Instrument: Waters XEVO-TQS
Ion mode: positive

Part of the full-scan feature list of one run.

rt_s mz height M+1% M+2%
192 123.542 2.5e6 - -
192 74.322 2.4e6 - -
195 161.497 3.8e6 - -
195 144.024 2.8e6 - -
195 88.083 2.4e6 - -
196 162.265 3.4e6 - -
197 198.876 3.3e6 - -
197 124.182 3.2e6 - -
197 87.827 3.0e6 - -
197 130.070 2.8e6 - -
198 219.038 3.6e6 - -
198 131.991 2.5e6 - -
199 98.324 3.0e6 - -
200 143.832 3.7e6 - -
202 117.717 3.8e6 - -
202 199.388 3.8e6 - -
202 143.960 3.7e6 - -
202 193.243 3.0e6 - -
202 103.956 2.4e6 - -
203 140.631 3.6e6 - -
203 226.782 2.9e6 - -
203 133.783 2.8e6 - -
203 143.639 2.8e6 - -
203 507.509 2.8e6 - -
203 129.942 2.6e6 - -
204 198.812 3.8e6 - -
204 144.600 3.4e6 - -
204 117.589 3.4e6 - -
204 199.068 3.4e6 - -
204 61.201 3.3e6 - -
204 133.847 3.1e6 - -
204 133.911 2.9e6 - -
204 104.148 2.8e6 - -
204 159.897 2.7e6 - -
205 282.531 3.8e6 - -
205 226.910 3.7e6 - -
205 149.720 3.6e6 - -
205 149.272 3.6e6 - -
205 60.497 3.6e6 - -
205 129.622 3.2e6 - -
